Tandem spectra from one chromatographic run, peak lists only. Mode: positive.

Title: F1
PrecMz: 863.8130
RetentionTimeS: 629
mz_values: [562.4908,563.5026,564.5063,565.5179,566.5215,575.5035,576.5062,577.5172,578.5208,589.5184,590.5223,592.5380,603.5345,604.5361]
intensity_values: [21,46,88,50,99,37,77,21,44,46,100,11,13,31]

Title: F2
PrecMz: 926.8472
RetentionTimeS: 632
mz_values: [203.1791,269.2260,287.2371,339.2893,341.3053,577.5172,579.5344,603.5329,605.5494,625.5184,627.5339,653.5490,891.7781,909.7880]
intensity_values: [6,7,10,7,7,6,4,12,100,32,35,9,3,28]

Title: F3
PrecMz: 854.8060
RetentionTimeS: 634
mz_values: [551.5000,552.5012,553.5074,554.5159,555.5121,577.5145,578.5214,579.5263,580.5266,581.5314,582.5358,607.5549,609.5655,854.7999]
intensity_values: [7,7,13,19,10,7,7,18,21,17,2,2,2,100]

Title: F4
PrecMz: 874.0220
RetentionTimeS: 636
mz_values: [552.5047,573.4934,574.4896,574.5907,575.4993,576.5059,577.5189,578.5275,599.4912,600.5065,602.5341,758.5835,786.5901,856.7433]
intensity_values: [12,10,26,31,49,100,13,11,18,56,20,12,22,52]

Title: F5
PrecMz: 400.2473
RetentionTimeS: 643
mz_values: [74.0983,88.1131,102.1292,116.1463,165.0918,177.1092,233.1942,271.1547,382.3193,383.2086,383.2359,383.2805,400.2468]
intensity_values: [2,100,2,1,2,1,1,11,3,4,4,13,53]

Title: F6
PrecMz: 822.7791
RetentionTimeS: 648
mz_values: [523.4742,523.5068,535.5123,537.5192,549.5113,551.5269,563.5015,563.5433,577.5195,577.5562,605.5634,745.5996,805.7354,805.7694]
intensity_values: [32,90,11,25,100,21,14,31,52,10,8,8,8,13]

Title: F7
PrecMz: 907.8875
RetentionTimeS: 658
mz_values: [551.5029,552.5061,577.5182,578.5215,579.5333,580.5371,605.5480,606.5516,607.5644,608.5664,633.5801,634.5837,662.6152,890.8223]
intensity_values: [2,3,16,27,9,17,70,100,47,74,19,42,2,5]

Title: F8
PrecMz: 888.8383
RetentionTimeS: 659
mz_values: [563.5359,565.5529,587.5375,589.5533,591.5689,593.5844,601.5142,603.5327,605.5471,615.5700,871.8073,888.8312]
intensity_values: [1,2,21,94,64,3,14,10,2,5,23,100]

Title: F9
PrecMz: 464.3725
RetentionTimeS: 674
mz_values: [74.0981,88.1134,102.1252,343.0229,377.2222,381.1967,417.3133,429.0927,429.3237,431.0905,431.1071,447.1171,447.3425,464.3753]
intensity_values: [78,6,4,3,3,4,3,1,3,6,1,3,2,100]

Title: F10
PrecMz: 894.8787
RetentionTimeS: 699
mz_values: [537.5248,551.5050,565.5503,579.5363,593.5862,607.5662,621.6168,635.5981,649.6489,829.6468,859.7065,877.8575,894.8762]
intensity_values: [2,6,3,4,100,10,68,1,5,1,1,16,74]

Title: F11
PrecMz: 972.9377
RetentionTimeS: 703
mz_values: [577.5225,589.5557,601.5169,603.5327,629.5498,645.6119,647.6303,671.6295,673.6476,675.6630,699.6628,701.6874,847.5490,955.9039]
intensity_values: [1,2,10,7,1,1,3,13,100,62,13,1,2,24]

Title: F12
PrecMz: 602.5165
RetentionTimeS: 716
mz_values: [88.0768,88.1133,89.0591,133.0874,177.1140,178.1092,272.9361,416.2583,417.2572,525.2124,537.2550,555.2618,585.4510,602.5130]
intensity_values: [1,56,1,2,2,1,1,6,9,3,2,1,2,100]

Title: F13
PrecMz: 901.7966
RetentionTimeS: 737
mz_values: [184.0748,578.5258,600.5057,601.5175,602.5209,603.5321,604.5349,628.5350,783.6044,786.6025,814.6288,814.6723,884.7745,901.8007]
intensity_values: [1,1,2,13,24,7,13,1,1,3,1,1,5,100]

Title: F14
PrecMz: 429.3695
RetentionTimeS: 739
mz_values: [88.1138,102.1294,149.0969,163.1113,165.0910,175.1108,177.0907,191.1063,205.1221,219.1376,383.3320,401.3447,411.3611,429.3728]
intensity_values: [3,2,1,3,24,1,2,2,3,2,8,1,2,100]

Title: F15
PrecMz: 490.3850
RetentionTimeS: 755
mz_values: [55.0575,83.0869,88.1135,100.1128,102.1282,149.0227,391.2802,395.2194,413.3053,455.3318,473.2550,473.2722,473.3382,490.3883]
intensity_values: [1,3,11,57,1,2,2,1,1,6,1,2,7,100]

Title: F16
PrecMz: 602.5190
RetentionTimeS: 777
mz_values: [88.0765,88.1132,133.0862,177.1138,415.2541,416.2557,417.2599,525.2262,537.2578,585.4391,602.5150]
intensity_values: [1,56,2,1,1,7,10,2,1,3,100]

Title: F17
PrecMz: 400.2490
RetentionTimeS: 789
mz_values: [74.0982,88.1134,102.1280,133.0869,271.1523,313.1869,339.9799,341.1766,382.3180,383.2247,383.2799,400.2488]
intensity_values: [3,100,2,1,7,1,1,1,3,3,9,54]

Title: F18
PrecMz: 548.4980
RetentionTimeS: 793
mz_values: [88.1132,102.1295,107.0496,149.0596,163.1111,167.0701,205.1206,219.1737,419.3517,475.4143,489.2546,531.4089,531.4758,548.5030]
intensity_values: [4,2,19,40,5,21,3,2,90,100,2,2,16,94]

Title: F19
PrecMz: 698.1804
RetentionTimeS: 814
mz_values: [498.1513,521.1414,579.1492,594.1693,638.1573,656.1678,698.1771]
intensity_values: [2,12,1,17,100,8,53]

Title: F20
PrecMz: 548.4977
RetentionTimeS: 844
mz_values: [88.1127,102.1281,107.0492,149.0590,163.1110,167.0691,205.1229,219.1731,419.3510,475.4132,489.2532,513.4154,531.4758,548.5024]
intensity_values: [4,3,18,38,6,20,3,3,88,100,1,2,14,96]

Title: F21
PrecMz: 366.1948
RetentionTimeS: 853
mz_values: [88.1130,181.0623,201.0467,223.1089,263.0172,279.0927,279.1817,282.1856,324.1889,331.2487,331.9541,349.2345,366.1982]
intensity_values: [58,1,11,5,1,100,1,3,1,3,1,1,34]

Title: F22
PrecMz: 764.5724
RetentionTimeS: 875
mz_values: [88.1153,102.1287,184.0741,185.0794,558.1705,579.5345,616.1744,617.1801,623.4999,663.4528,704.2778,728.4868,764.5720]
intensity_values: [1,9,2,1,1,20,10,52,2,1,2,1,100]

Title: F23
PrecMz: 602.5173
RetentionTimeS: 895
mz_values: [88.1134,133.0864,177.1112,416.2563,417.2618,525.2264,537.2305,537.2764]
intensity_values: [100,4,2,7,12,5,2,3]

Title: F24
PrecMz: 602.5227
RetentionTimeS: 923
mz_values: [88.0755,88.1130,89.0620,133.0849,177.1118,415.2605,416.2572,417.2622,525.2316,537.2629,585.4384]
intensity_values: [3,100,1,2,2,3,8,11,2,3,5]

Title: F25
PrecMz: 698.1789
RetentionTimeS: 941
mz_values: [498.1483,521.1378,550.1774,579.1451,594.1685,638.1578,656.1670,698.1777]
intensity_values: [2,12,1,2,19,100,9,56]

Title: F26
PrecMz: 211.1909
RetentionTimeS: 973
mz_values: [88.1133,102.1274,105.0346,127.0525,127.9547,129.0491,149.0603,151.0837,169.1003,169.9652,193.1188,193.1316,194.0738,211.1930]
intensity_values: [100,2,4,4,1,2,9,2,6,2,1,2,1,22]

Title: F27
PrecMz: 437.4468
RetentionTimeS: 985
mz_values: [88.1127,102.1321,149.0228,350.2166,350.3446,354.1815,377.2007,377.2278,377.2510,402.3381,419.1906,420.3149,420.3368,437.4451]
intensity_values: [100,6,14,13,17,13,13,5,16,17,6,31,15,87]

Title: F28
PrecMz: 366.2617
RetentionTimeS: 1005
mz_values: [88.1133,102.0924,201.0472,223.1060,279.0932,279.1768,282.1823,296.9130,324.1917,331.2526,349.2361,349.2597,349.2933,366.2643]
intensity_values: [63,1,9,4,100,1,2,1,2,6,1,2,2,23]

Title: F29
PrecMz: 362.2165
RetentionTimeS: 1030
mz_values: [88.1132,201.1452,279.1806,279.2188,320.1951,327.1818,327.2184,327.2524,327.2877,345.1680,345.1926,345.2642,345.3005,362.2169]
intensity_values: [29,10,10,8,9,10,14,91,29,9,13,17,30,100]

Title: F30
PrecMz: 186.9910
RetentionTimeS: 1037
mz_values: [85.9465,104.9933,113.9480,113.9750,123.0810,127.1243,127.9553,145.0980,145.9656,151.0736,169.0875,169.9661,170.0820,186.9949]
intensity_values: [5,100,5,5,9,5,41,28,12,4,8,64,4,62]

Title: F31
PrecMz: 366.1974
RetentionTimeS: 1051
mz_values: [88.1131,181.0604,201.0461,223.1072,279.0933,282.1811,283.1757,296.9231,324.1918,331.2528,349.2069,349.2472,349.2741,366.1997]
intensity_values: [60,2,11,4,100,1,1,1,2,5,2,2,2,33]

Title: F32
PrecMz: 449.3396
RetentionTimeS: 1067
mz_values: [59.0635,88.1122,241.0645,366.2068,407.1967,449.3395]
intensity_values: [52,1,1,2,1,100]

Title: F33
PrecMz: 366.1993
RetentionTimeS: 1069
mz_values: [88.1131,201.0455,223.1062,254.9068,279.0924,282.1799,283.1753,286.8972,296.9164,314.9247,331.2684,331.9522,348.9827,366.1999]
intensity_values: [37,11,6,2,100,6,3,3,7,8,4,5,3,41]

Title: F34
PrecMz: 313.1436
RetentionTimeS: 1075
mz_values: [65.0400,91.0556,121.0309,149.0233,164.9205,170.0459,205.0857,212.1269,229.1512,239.0715,253.1541,295.0228,296.2167,313.1452]
intensity_values: [4,72,3,100,4,2,26,4,3,4,4,3,4,76]

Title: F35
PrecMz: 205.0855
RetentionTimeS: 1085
mz_values: [84.9994,118.0917,127.9581,145.0106,160.9469,164.9181,169.9617,169.9700,170.0851,170.1142,176.1500,187.9924,188.1014,188.1318]
intensity_values: [61,74,42,100,32,33,50,90,33,50,34,44,73,35]

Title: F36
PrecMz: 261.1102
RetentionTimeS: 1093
mz_values: [98.9764,99.9801,140.0019,141.0051,158.9955,159.0321,159.9996,160.0360,200.0545,201.0258,201.0602,220.0581,226.1814,261.1104]
intensity_values: [38,9,12,8,14,5,11,6,4,7,4,3,4,100]

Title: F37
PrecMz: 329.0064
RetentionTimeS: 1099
mz_values: [98.9845,162.9286,174.9933,176.9879,183.0716,250.9987,252.9967,255.1191,268.9960,270.1435,292.8546,312.1542,312.3278,329.0055]
intensity_values: [100,8,35,25,7,26,46,6,11,8,7,16,7,94]

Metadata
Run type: pooled QC
Method: positive mode
Project: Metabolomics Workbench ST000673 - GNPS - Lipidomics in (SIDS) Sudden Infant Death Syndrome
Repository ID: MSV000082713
